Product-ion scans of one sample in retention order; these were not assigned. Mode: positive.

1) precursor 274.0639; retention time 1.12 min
144.083 5
159.054 5
199.080 7
242.044 100
243.084 6
245.106 8
255.066 11
256.036 21

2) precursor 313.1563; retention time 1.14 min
101.075 25
109.121 100
123.075 27
133.022 16
137.120 17
139.147 18
151.170 29
151.991 15
161.053 26
185.087 20
188.803 17
191.115 17
206.865 18
213.126 32
221.220 32
227.274 22
228.147 22
235.084 15
237.130 14
243.022 18
251.240 19
252.303 18
253.071 29
253.897 23
254.094 16
257.194 31
277.191 23
278.066 19
278.961 16
282.865 14
284.116 33
289.740 15
293.124 57
295.110 36
296.264 17
297.146 55

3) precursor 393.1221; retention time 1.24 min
114.053 8
135.022 9
149.050 46
166.994 15
184.024 8
197.115 8
200.128 10
201.115 13
223.126 10
249.143 20
251.101 15
259.084 12
260.233 9
266.132 14
267.127 32
268.160 100
269.086 41
279.025 36
280.121 7
283.022 7
298.209 7
309.303 9
318.870 8
323.149 12
335.091 22
336.275 10
351.973 14
356.028 9
362.929 16
371.004 7
375.239 19
376.090 9
376.261 10
377.100 20
377.311 17
391.398 11

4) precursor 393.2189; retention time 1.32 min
134.104 25
149.905 11
157.053 18
166.990 24
199.040 13
201.209 12
211.148 18
222.053 10
224.032 18
241.096 17
250.230 11
261.181 11
266.238 13
267.133 39
268.138 100
269.206 43
279.082 18
281.080 20
291.209 12
310.093 12
322.170 13
323.183 14
324.178 12
335.197 27
346.075 13
348.358 18
352.166 22
357.161 15
366.866 12
371.454 11
372.200 37
376.260 20
377.202 22
377.415 14
384.397 22
391.668 23

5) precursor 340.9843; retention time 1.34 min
111.060 39
124.053 27
135.084 13
145.147 30
175.084 19
179.053 26
203.060 43
207.160 21
223.053 23
242.243 22
246.928 30
247.267 39
258.085 14
262.023 18
266.206 39
267.178 23
274.178 21
282.118 15
285.234 36
295.024 19
295.960 18
296.217 12
297.132 32
298.678 22
303.076 17
305.022 24
305.816 32
311.088 45
316.116 15
319.398 24
320.868 28
321.186 37
322.179 70
323.156 100
324.212 23
325.146 14

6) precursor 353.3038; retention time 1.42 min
128.116 8
161.037 22
171.144 10
173.928 9
183.116 12
192.084 16
201.178 15
214.993 49
215.148 18
219.868 20
237.990 12
239.085 12
251.959 17
253.835 14
273.801 8
275.146 12
285.047 45
289.897 9
291.053 43
296.209 15
307.108 11
307.806 14
308.054 37
311.084 12
312.215 9
317.104 18
320.334 20
320.959 15
325.991 9
333.740 9
334.129 100
335.119 47
336.115 73
337.366 13
346.115 11
350.022 11

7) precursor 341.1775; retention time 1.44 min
111.084 17
133.108 12
151.138 28
161.056 18
161.990 12
172.115 15
176.980 21
206.147 41
209.053 20
218.991 20
222.022 32
227.178 23
233.866 23
241.144 17
247.959 17
263.303 18
267.234 16
276.833 12
279.095 20
281.959 19
283.116 16
296.992 17
297.276 22
307.107 15
308.928 20
309.245 11
313.148 27
315.709 16
321.138 42
322.083 77
322.308 53
323.159 100
323.709 12
325.062 34
337.053 15

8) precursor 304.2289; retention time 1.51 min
107.053 8
113.053 15
131.021 12
135.085 8
155.084 8
182.928 15
184.896 13
213.178 16
215.844 11
219.081 7
228.991 10
229.905 21
230.078 13
230.934 16
238.085 24
241.147 7
254.960 18
256.078 44
260.928 10
269.112 22
270.178 12
272.948 68
274.069 100
275.015 77
276.765 8
276.992 7
280.722 64
281.071 8
281.804 9
283.819 14
284.967 20
285.259 35
286.217 32
287.189 15
287.959 13
293.272 8

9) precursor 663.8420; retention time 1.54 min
495.213 18
496.119 12
496.260 4
497.210 4
551.260 73
552.225 38
553.206 10
589.960 8
599.024 4
599.927 10
603.924 5
607.311 100
608.297 36
610.241 4
625.992 6
630.741 5
646.274 4

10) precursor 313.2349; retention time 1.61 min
109.104 68
121.084 43
132.901 60
133.062 23
157.023 34
159.115 32
160.084 79
171.110 30
172.130 36
177.138 97
179.209 40
186.991 28
199.980 47
204.928 34
209.115 24
213.122 58
219.084 48
221.022 41
224.997 24
227.054 25
237.180 41
239.162 44
241.991 24
246.085 25
249.053 37
250.272 52
251.928 36
257.258 69
260.147 25
278.053 31
288.933 33
294.114 100
295.014 32
296.343 88
296.935 79
299.142 50

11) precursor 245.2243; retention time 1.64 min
103.047 14
120.113 20
131.927 7
153.020 5
165.019 20
167.928 14
171.963 14
172.124 5
182.897 25
184.115 13
185.053 40
186.196 100
199.207 62
201.109 7
202.017 19
203.919 31
209.177 10
215.062 64
217.053 65
223.238 8
225.139 44
226.166 88
226.818 27
227.089 45
227.989 11
228.990 20
242.084 43

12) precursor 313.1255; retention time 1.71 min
101.036 57
121.084 33
131.116 34
133.140 98
137.145 63
139.178 98
145.081 40
158.991 26
177.003 57
191.036 36
193.084 40
196.959 23
206.022 53
206.866 36
212.148 41
238.147 28
239.271 73
249.042 28
252.047 66
253.967 55
255.980 30
257.038 52
257.245 51
266.147 57
267.229 69
269.086 25
269.991 26
272.115 21
277.214 40
282.991 36
290.862 38
294.008 37
294.277 63
295.174 100
296.341 50
303.022 42

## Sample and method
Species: Fungi
Acquired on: amaZon X
Preparation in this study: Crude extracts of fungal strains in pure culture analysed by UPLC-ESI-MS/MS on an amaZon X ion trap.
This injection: material: crude extract of pure fungal culture; setting: root endosphere isolate; method: UPLC-ESI-MS/MS, amaZon X
Dataset: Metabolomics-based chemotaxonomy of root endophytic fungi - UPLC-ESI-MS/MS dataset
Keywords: Endophytes, Fungi
Repository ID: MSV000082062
